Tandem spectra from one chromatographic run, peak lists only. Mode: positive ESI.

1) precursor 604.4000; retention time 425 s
587.4281 -> I=100
461.2565 -> I=28
291.2190 -> I=25
235.0877 -> I=22
335.2340 -> I=17
586.5382 -> I=12
279.0868 -> I=10
209.1500 -> I=8
569.4067 -> I=8
441.3691 -> I=8
585.6530 -> I=7
165.0522 -> I=6
191.1347 -> I=5
247.2737 -> I=5
147.1082 -> I=4
474.2922 -> I=4
253.1478 -> I=4
544.4888 -> I=4

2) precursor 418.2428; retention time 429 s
401.3713 -> I=100
363.1698 -> I=79
331.2986 -> I=27
402.3358 -> I=13
359.2495 -> I=12
383.3945 -> I=12
373.1536 -> I=12
361.2497 -> I=11
357.3735 -> I=10
123.1508 -> I=7
375.3170 -> I=5
289.2295 -> I=5
319.2601 -> I=4
293.2188 -> I=4
384.2475 -> I=3
291.2628 -> I=3
277.2652 -> I=3
377.3092 -> I=3

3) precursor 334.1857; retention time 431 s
119.0856 -> I=100
120.0889 -> I=66
213.2410 -> I=28
212.2376 -> I=17
215.2568 -> I=3

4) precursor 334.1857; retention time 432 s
119.0855 -> I=100
120.1121 -> I=68
317.2383 -> I=16
316.2531 -> I=11
121.1444 -> I=6
169.1828 -> I=4
274.1498 -> I=4
109.1390 -> I=3

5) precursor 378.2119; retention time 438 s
360.0693 -> I=100
361.1286 -> I=38
248.2145 -> I=34
97.0414 -> I=29
99.1052 -> I=29
115.0512 -> I=28
113.0909 -> I=24
123.1032 -> I=22
141.0733 -> I=22
101.0508 -> I=16
157.1402 -> I=16
110.9888 -> I=15
332.2764 -> I=13
318.1785 -> I=12
261.2287 -> I=12
336.3701 -> I=12
289.3257 -> I=11
137.1225 -> I=11

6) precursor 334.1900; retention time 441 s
119.0856 -> I=100
120.0889 -> I=68
213.2409 -> I=31
212.2375 -> I=16
215.2569 -> I=5
334.1935 -> I=5
121.0921 -> I=4

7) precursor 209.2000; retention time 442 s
191.1093 -> I=100
149.0188 -> I=98
167.0638 -> I=51
151.0948 -> I=9
163.2111 -> I=6

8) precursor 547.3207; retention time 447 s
529.3663 -> I=100
184.0594 -> I=89
528.3555 -> I=61
530.4260 -> I=24
185.1502 -> I=10
459.3626 -> I=7
417.4042 -> I=7
489.3070 -> I=6
487.3093 -> I=5
490.2890 -> I=5
511.5913 -> I=5
501.4422 -> I=4
485.4537 -> I=4

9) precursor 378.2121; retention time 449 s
360.2511 -> I=100
99.0224 -> I=70
361.1582 -> I=57
97.1242 -> I=45
157.0119 -> I=39
141.0127 -> I=38
123.1464 -> I=38
359.4363 -> I=36
113.1489 -> I=34
101.0927 -> I=30
142.0692 -> I=26
318.2269 -> I=22
248.1626 -> I=20
343.2988 -> I=19
111.1081 -> I=19
230.9683 -> I=18
289.1862 -> I=15
342.1617 -> I=14

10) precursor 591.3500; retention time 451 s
573.5242 -> I=100
574.4427 -> I=57
533.4545 -> I=16
531.4253 -> I=16
461.4283 -> I=14
503.3617 -> I=13
555.4089 -> I=11
572.6342 -> I=10
529.5846 -> I=9
545.5573 -> I=8
491.4643 -> I=7
477.4432 -> I=6
517.4716 -> I=6
459.3675 -> I=6
547.4293 -> I=6
403.3174 -> I=6
475.3295 -> I=5
417.2804 -> I=5

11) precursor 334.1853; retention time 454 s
316.3038 -> I=100
317.2347 -> I=91
99.1081 -> I=28
169.0186 -> I=26
213.2595 -> I=24
149.1497 -> I=23
204.1738 -> I=23
113.0420 -> I=20
123.0868 -> I=20
171.1161 -> I=20
157.0935 -> I=19
299.2562 -> I=19
306.1959 -> I=19
167.1647 -> I=13
151.0956 -> I=11
274.0871 -> I=11
283.2254 -> I=10
315.2306 -> I=10

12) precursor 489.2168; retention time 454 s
377.0916 -> I=100
321.0289 -> I=60
489.2168 -> I=43
433.1544 -> I=26
147.0208 -> I=14
117.0100 -> I=4
165.0312 -> I=4

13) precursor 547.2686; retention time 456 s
529.4263 -> I=100
528.4899 -> I=33
530.4491 -> I=32
487.1455 -> I=26
184.1217 -> I=14
459.2805 -> I=14
511.1866 -> I=13
417.3728 -> I=8
512.1802 -> I=7
503.4437 -> I=5
291.2411 -> I=5
433.2827 -> I=5
153.1867 -> I=5
416.4221 -> I=5
470.1953 -> I=4
335.3038 -> I=4
501.5106 -> I=4
359.2969 -> I=4

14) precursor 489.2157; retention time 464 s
433.1502 -> I=100
377.1310 -> I=62
471.4543 -> I=37
472.4251 -> I=14
429.3462 -> I=8
470.6619 -> I=8
401.2340 -> I=7
480.8172 -> I=7
453.4760 -> I=6
478.0100 -> I=4
415.2460 -> I=4
431.3579 -> I=4
359.1541 -> I=3

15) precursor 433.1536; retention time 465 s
377.0884 -> I=100
335.2019 -> I=82
279.1212 -> I=27
321.0197 -> I=26
271.2341 -> I=11
215.1632 -> I=11
245.0445 -> I=9
415.3282 -> I=8
223.0499 -> I=7

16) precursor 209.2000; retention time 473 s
191.0931 -> I=100
149.0579 -> I=84
167.0283 -> I=49
151.1991 -> I=6
135.0821 -> I=5
113.0978 -> I=4
153.1887 -> I=4
190.1519 -> I=4
139.1724 -> I=4

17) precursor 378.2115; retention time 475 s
360.2390 -> I=100
361.2772 -> I=58
157.0034 -> I=53
115.1181 -> I=49
97.1222 -> I=47
359.3710 -> I=39
248.1806 -> I=35
113.0777 -> I=26
141.1260 -> I=25
123.0844 -> I=23
111.0636 -> I=23
304.2892 -> I=17
289.2868 -> I=17
142.0748 -> I=16
195.1436 -> I=15
159.1328 -> I=13
131.1295 -> I=13
129.1553 -> I=13

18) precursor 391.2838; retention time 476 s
374.3161 -> I=100
375.2039 -> I=77
373.3219 -> I=41
357.1654 -> I=31
99.1358 -> I=26
149.0848 -> I=23
279.1533 -> I=23
113.0653 -> I=22
157.1131 -> I=21
280.1319 -> I=20
332.2232 -> I=19
181.0968 -> I=17
167.0227 -> I=17
334.2105 -> I=14
101.1009 -> I=13
329.0446 -> I=12
346.3325 -> I=11
127.0644 -> I=11

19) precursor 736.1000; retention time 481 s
719.1140 -> I=100

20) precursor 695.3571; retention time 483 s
686.8428 -> I=100
656.7338 -> I=53
565.4366 -> I=29
635.7596 -> I=23
409.4197 -> I=16
637.5413 -> I=15
659.3301 -> I=15
677.6454 -> I=14
678.6464 -> I=12
509.3889 -> I=12
633.6195 -> I=12
688.1306 -> I=10
506.6754 -> I=9
367.1998 -> I=9
293.3466 -> I=8
265.1988 -> I=8
520.3496 -> I=8
393.3937 -> I=7

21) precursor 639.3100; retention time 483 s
583.2495 -> I=100
582.2466 -> I=41
527.1870 -> I=31
526.1844 -> I=21
639.3123 -> I=15
394.0903 -> I=10
395.0922 -> I=7
393.0871 -> I=7
581.2440 -> I=4
338.0268 -> I=4
525.1821 -> I=4
337.0243 -> I=4
471.1234 -> I=3

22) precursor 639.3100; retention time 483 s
583.3027 -> I=100
582.3755 -> I=94
581.3937 -> I=12
526.2481 -> I=4
527.2399 -> I=4

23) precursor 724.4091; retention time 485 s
706.6821 -> I=100
638.3439 -> I=97
707.6515 -> I=84
689.2574 -> I=34
451.2618 -> I=30
594.5229 -> I=30
664.5998 -> I=26
705.7908 -> I=26
650.5112 -> I=25
491.3568 -> I=24
421.3748 -> I=22
523.4631 -> I=22
576.1088 -> I=20
686.3873 -> I=18
666.4709 -> I=18
494.3049 -> I=17
351.2798 -> I=16
479.5229 -> I=16

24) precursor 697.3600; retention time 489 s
637.4034 -> I=100
679.5151 -> I=37
638.4445 -> I=18
680.5869 -> I=18
567.4499 -> I=17
659.3652 -> I=15
678.6696 -> I=8
609.4488 -> I=8
621.5850 -> I=6
437.3750 -> I=6
660.5009 -> I=6
453.3637 -> I=5
395.2784 -> I=5
335.2376 -> I=5
651.6270 -> I=4
449.2476 -> I=4
662.5966 -> I=4
581.4553 -> I=4

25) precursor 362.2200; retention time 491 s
345.2126 -> I=100
344.3034 -> I=32
99.0051 -> I=29
113.0634 -> I=15
111.1032 -> I=15
157.1074 -> I=13
97.0356 -> I=13
232.2088 -> I=10
327.2286 -> I=9
123.0034 -> I=8
101.1329 -> I=8
302.2266 -> I=6
343.3612 -> I=6
137.0165 -> I=6
95.1338 -> I=5
326.2811 -> I=5
334.3661 -> I=5
285.1487 -> I=4

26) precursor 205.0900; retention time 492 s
149.0732 -> I=100
187.1942 -> I=39
163.2053 -> I=26
145.1440 -> I=15
159.1838 -> I=9
161.1302 -> I=7
147.0662 -> I=7
164.0577 -> I=6
133.1545 -> I=4
123.1637 -> I=4

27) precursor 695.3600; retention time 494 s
123.0420 -> I=100
99.0436 -> I=65
224.8310 -> I=48
542.0673 -> I=47
312.1594 -> I=44
365.1916 -> I=42
102.0163 -> I=40
168.0050 -> I=38
220.9976 -> I=35

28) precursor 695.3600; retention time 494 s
677.3903 -> I=100
565.3242 -> I=57
635.5063 -> I=50
621.5096 -> I=36
678.5013 -> I=36
637.5219 -> I=33
449.4211 -> I=27
579.4291 -> I=22
563.5483 -> I=22
507.3924 -> I=20
451.0518 -> I=20
506.4198 -> I=20
521.2142 -> I=18
622.5013 -> I=17
505.4447 -> I=17
660.5857 -> I=17
607.2198 -> I=16
437.1535 -> I=15

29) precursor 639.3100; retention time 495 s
583.2492 -> I=100
527.1864 -> I=32
582.2465 -> I=25
639.3116 -> I=17
526.1842 -> I=15
394.0905 -> I=7
395.0919 -> I=7
393.0857 -> I=5
471.1213 -> I=3
338.0273 -> I=3

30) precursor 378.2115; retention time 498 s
360.2654 -> I=100
99.0337 -> I=44
361.2209 -> I=40
115.0280 -> I=34
113.0932 -> I=27
157.1316 -> I=26
141.0902 -> I=23
248.2099 -> I=23
123.0403 -> I=21
97.1170 -> I=18
318.2547 -> I=17
359.2651 -> I=15
111.1224 -> I=13
195.1994 -> I=12
316.2666 -> I=12
343.2932 -> I=11
342.1544 -> I=11
319.2725 -> I=9

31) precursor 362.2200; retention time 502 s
119.0856 -> I=100
120.0889 -> I=57
241.2723 -> I=41
240.2688 -> I=21

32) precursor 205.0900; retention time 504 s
149.0466 -> I=100
187.1945 -> I=60
177.2071 -> I=46
163.1889 -> I=38
159.1854 -> I=20
135.1689 -> I=16
161.1556 -> I=14
147.0941 -> I=12
188.1487 -> I=9
121.1330 -> I=6
145.1338 -> I=4
164.1355 -> I=4
160.1726 -> I=3

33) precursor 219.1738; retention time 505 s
201.1736 -> I=100
159.0701 -> I=80
177.1864 -> I=61
161.1717 -> I=36
123.0971 -> I=17
137.1728 -> I=15
175.1614 -> I=14
178.1451 -> I=12
135.1154 -> I=12
109.1010 -> I=9
121.1311 -> I=5
202.2029 -> I=4
157.0551 -> I=4
95.1301 -> I=4

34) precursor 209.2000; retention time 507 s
191.0939 -> I=100
149.0143 -> I=85
167.0280 -> I=53
151.0832 -> I=7
135.0468 -> I=5
139.1538 -> I=5
113.1447 -> I=4
163.1549 -> I=4
153.1977 -> I=3

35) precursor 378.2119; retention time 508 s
360.2695 -> I=100
361.2436 -> I=56
99.0999 -> I=48
157.1547 -> I=40
248.2265 -> I=35
141.1255 -> I=32
113.0506 -> I=30
115.0594 -> I=29
101.1209 -> I=26
111.1210 -> I=21
137.0047 -> I=20
343.3492 -> I=13
318.3343 -> I=13
320.3949 -> I=13
197.1165 -> I=12
195.1246 -> I=12
131.1377 -> I=10
205.1174 -> I=10

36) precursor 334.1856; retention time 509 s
317.1339 -> I=100
316.2674 -> I=91
171.0795 -> I=34
97.0761 -> I=29
101.0077 -> I=29
149.1560 -> I=28
169.1819 -> I=27
115.0859 -> I=25
299.1805 -> I=23
166.9989 -> I=18
123.1295 -> I=14
241.2919 -> I=13
204.1650 -> I=12
306.2545 -> I=11
274.0233 -> I=11
215.0688 -> I=11
99.1105 -> I=11
141.1848 -> I=10

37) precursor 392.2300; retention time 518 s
374.2890 -> I=100
375.2538 -> I=91
373.3625 -> I=36
149.0944 -> I=33
113.1438 -> I=32
99.0350 -> I=27
357.2860 -> I=27
157.0578 -> I=24
356.4417 -> I=20
123.0958 -> I=19
333.3131 -> I=16
280.1699 -> I=16
97.0591 -> I=16
332.3097 -> I=15
348.2355 -> I=14
115.1236 -> I=13
262.2036 -> I=12
111.0846 -> I=12

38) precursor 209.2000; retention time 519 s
191.0276 -> I=100
149.0499 -> I=79
167.0067 -> I=51
163.1652 -> I=6
151.1099 -> I=5
153.1384 -> I=4

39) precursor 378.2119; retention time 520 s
360.3279 -> I=100
361.2455 -> I=61
248.1847 -> I=49
97.1114 -> I=45
359.3663 -> I=41
101.1273 -> I=30
115.1489 -> I=28
123.0849 -> I=28
318.1729 -> I=26
342.9926 -> I=22
157.1148 -> I=21
319.2127 -> I=18
141.1609 -> I=14
159.1779 -> I=12
139.0762 -> I=12
120.9587 -> I=11
142.0960 -> I=10
320.7501 -> I=10

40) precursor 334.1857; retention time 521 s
317.3047 -> I=100
109.0888 -> I=39
169.1815 -> I=39
171.1559 -> I=34
299.1578 -> I=27
167.2072 -> I=24
259.2564 -> I=21
111.1190 -> I=16
157.1198 -> I=16
139.0954 -> I=15
155.1443 -> I=15
149.1172 -> I=14
203.8926 -> I=13
123.1013 -> I=13
274.2894 -> I=12
236.2265 -> I=8
256.2893 -> I=7
271.3158 -> I=7

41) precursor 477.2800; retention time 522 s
459.3713 -> I=100
460.2778 -> I=20
458.3980 -> I=16
417.3606 -> I=14
441.3073 -> I=9
431.4005 -> I=8
419.4149 -> I=8
415.4239 -> I=7
403.3079 -> I=6
389.3430 -> I=6
416.6875 -> I=6
377.2584 -> I=6
421.3214 -> I=5
346.3205 -> I=5
433.3636 -> I=5
123.1530 -> I=5
112.9174 -> I=4
445.3940 -> I=4

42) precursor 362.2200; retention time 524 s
119.0856 -> I=100
120.0889 -> I=58
241.2723 -> I=30
240.2689 -> I=15
243.2880 -> I=5

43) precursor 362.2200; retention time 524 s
119.0935 -> I=100
120.1072 -> I=51
242.2949 -> I=26
345.3380 -> I=4
91.1050 -> I=3

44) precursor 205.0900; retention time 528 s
149.0619 -> I=100
187.2018 -> I=63
163.1865 -> I=26
177.1535 -> I=24
159.1381 -> I=17
161.0890 -> I=13
135.1229 -> I=13
145.1487 -> I=10
147.1563 -> I=10
121.1119 -> I=7

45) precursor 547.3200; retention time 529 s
529.4233 -> I=100
487.2938 -> I=67
530.4575 -> I=44
417.3050 -> I=23
488.3362 -> I=19
528.5493 -> I=18
489.3636 -> I=14
459.3625 -> I=11
485.4456 -> I=11
512.2908 -> I=10
447.4033 -> I=8
511.4966 -> I=8
503.3368 -> I=7
501.4477 -> I=6
473.3624 -> I=5
403.2635 -> I=5
387.0224 -> I=5
433.2469 -> I=5

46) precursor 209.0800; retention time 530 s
191.0597 -> I=100
149.0414 -> I=93
167.0853 -> I=48
151.1233 -> I=6
163.1949 -> I=6
139.1618 -> I=5
113.0987 -> I=4

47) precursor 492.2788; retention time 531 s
474.3346 -> I=100
473.3577 -> I=69
475.2352 -> I=54
457.3532 -> I=36
362.1805 -> I=33
483.2634 -> I=28
432.2386 -> I=25
157.0078 -> I=18
123.0830 -> I=16
111.0894 -> I=16
403.3094 -> I=15
431.4089 -> I=15
404.3341 -> I=14
434.4099 -> I=13
456.2910 -> I=13
455.4729 -> I=13
345.2407 -> I=13
433.4037 -> I=12

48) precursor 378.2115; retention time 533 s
360.3449 -> I=100
361.2636 -> I=50
99.0787 -> I=45
157.0837 -> I=36
123.1129 -> I=33
318.2226 -> I=33
113.1464 -> I=23
248.1916 -> I=23
359.3335 -> I=19
141.1736 -> I=17
111.0883 -> I=15
85.0672 -> I=14
109.0944 -> I=11
304.0655 -> I=9
319.3561 -> I=9
95.1257 -> I=8
289.3420 -> I=8
190.1870 -> I=8

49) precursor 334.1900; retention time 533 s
97.0646 -> I=100
101.0594 -> I=90
131.0704 -> I=82
115.0753 -> I=71
113.0590 -> I=67
99.0438 -> I=66
169.0858 -> I=59
316.1918 -> I=57
109.0650 -> I=50
123.0800 -> I=48
157.0853 -> I=40
119.0855 -> I=37
168.1143 -> I=32
219.7954 -> I=31
139.0068 -> I=28
129.9152 -> I=27
294.8480 -> I=26

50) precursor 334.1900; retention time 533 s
316.2241 -> I=100
317.2675 -> I=84
274.2166 -> I=40
171.1570 -> I=37
101.0533 -> I=32
113.1378 -> I=30
97.0535 -> I=30
169.1299 -> I=29
167.1932 -> I=25
157.0889 -> I=24
204.2181 -> I=20
299.2365 -> I=19
115.0235 -> I=17
257.1503 -> I=16
123.1134 -> I=16
243.0967 -> I=14
111.0674 -> I=12
149.0500 -> I=11

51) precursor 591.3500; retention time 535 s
573.4841 -> I=100
574.4236 -> I=37
531.2764 -> I=28
461.2820 -> I=22
533.3738 -> I=18
555.3716 -> I=17
572.5621 -> I=14
529.4674 -> I=14
556.3986 -> I=10
503.5460 -> I=10
517.3798 -> I=7
535.4869 -> I=7
515.4476 -> I=6
477.2512 -> I=6
377.3092 -> I=6
545.4675 -> I=5
313.0274 -> I=5
405.3982 -> I=5

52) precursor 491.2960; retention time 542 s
474.4183 -> I=100
473.4554 -> I=73
475.3138 -> I=71
362.2493 -> I=62
432.3434 -> I=31
483.4639 -> I=25
123.0627 -> I=21
447.3893 -> I=17
403.4510 -> I=15
157.1656 -> I=15
457.3859 -> I=15
115.0281 -> I=12
456.5265 -> I=10
445.4591 -> I=10
431.4328 -> I=10
392.4709 -> I=10
430.3128 -> I=9
416.6729 -> I=9

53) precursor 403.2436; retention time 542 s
283.2712 -> I=100
385.3020 -> I=25
267.2843 -> I=25
284.2673 -> I=23
386.2546 -> I=10
329.2398 -> I=7
343.1946 -> I=6
367.3018 -> I=5
268.2864 -> I=4
255.1712 -> I=3

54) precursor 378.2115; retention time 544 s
360.2809 -> I=100
361.1802 -> I=92
97.1295 -> I=51
99.0419 -> I=45
115.1005 -> I=39
123.0496 -> I=37
157.1543 -> I=34
113.1080 -> I=33
248.2362 -> I=29
111.1200 -> I=26
318.1283 -> I=25
359.3893 -> I=23
142.1420 -> I=20
101.1047 -> I=18
85.1098 -> I=17
343.3267 -> I=17
155.0885 -> I=16
141.1382 -> I=15

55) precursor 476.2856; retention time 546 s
459.3274 -> I=100
460.2859 -> I=35
458.4332 -> I=21
419.2213 -> I=18
417.3616 -> I=14
441.2640 -> I=13
123.1576 -> I=9
377.2692 -> I=7
433.3720 -> I=7
421.3231 -> I=7
415.4251 -> I=7
431.4239 -> I=7
389.4063 -> I=6
347.2520 -> I=6
301.2945 -> I=5
403.2480 -> I=5
363.3087 -> I=4
157.1378 -> I=4

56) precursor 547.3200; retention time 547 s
529.4576 -> I=100
530.4848 -> I=36
528.6501 -> I=18
417.2531 -> I=18
487.4969 -> I=18
489.3018 -> I=13
459.4371 -> I=13
511.4401 -> I=10
512.3243 -> I=7
501.5462 -> I=6
311.3455 -> I=6
433.4601 -> I=6
471.4056 -> I=5
347.1583 -> I=5
502.8699 -> I=5
488.4007 -> I=4
357.3080 -> I=4
473.3600 -> I=4

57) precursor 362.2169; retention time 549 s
345.2675 -> I=100
344.2887 -> I=36
113.0557 -> I=23
99.0965 -> I=21
157.0907 -> I=15
232.1026 -> I=15
101.0817 -> I=13
111.1274 -> I=12
115.1519 -> I=12
123.1100 -> I=12
241.3014 -> I=12
141.1254 -> I=10
327.2797 -> I=9
240.2716 -> I=8
119.1609 -> I=7
302.1840 -> I=6
139.0846 -> I=6
95.1220 -> I=5

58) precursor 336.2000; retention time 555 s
318.2359 -> I=100
319.3025 -> I=78
301.3226 -> I=19
276.2213 -> I=17
300.2310 -> I=16
222.2604 -> I=11
115.1471 -> I=9
277.1849 -> I=9
248.2402 -> I=8
236.2616 -> I=7
204.1075 -> I=7
278.3223 -> I=7
218.1982 -> I=6
99.1186 -> I=6
95.0994 -> I=6
136.0432 -> I=6
273.2650 -> I=6
290.1970 -> I=5

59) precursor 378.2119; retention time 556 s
360.2812 -> I=100
361.2667 -> I=75
248.2526 -> I=47
115.0607 -> I=46
101.1198 -> I=43
113.0546 -> I=35
359.4053 -> I=34
97.1227 -> I=32
157.1624 -> I=32
123.1145 -> I=30
343.1530 -> I=27
318.1993 -> I=26
139.1219 -> I=23
142.1800 -> I=16
151.1853 -> I=14
95.1188 -> I=13
227.0918 -> I=13
231.1684 -> I=13

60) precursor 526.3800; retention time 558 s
184.0735 -> I=100
526.3781 -> I=77
104.1069 -> I=45
185.0771 -> I=44
186.0778 -> I=28
508.3660 -> I=17
283.2639 -> I=13
105.1100 -> I=11
199.1331 -> I=9
470.1276 -> I=3

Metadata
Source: Homo sapiens
MS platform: LTQ Orbitrap Velos
Preparation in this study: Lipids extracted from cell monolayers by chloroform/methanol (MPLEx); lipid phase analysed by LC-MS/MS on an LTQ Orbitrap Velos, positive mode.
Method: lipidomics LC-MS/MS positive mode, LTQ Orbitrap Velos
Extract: chloroform/methanol lipid phase (MPLEx)
Material: hepatocarcinoma cell line cells
Time: 48 h
Treatment: mock infection (no virus)
Dataset: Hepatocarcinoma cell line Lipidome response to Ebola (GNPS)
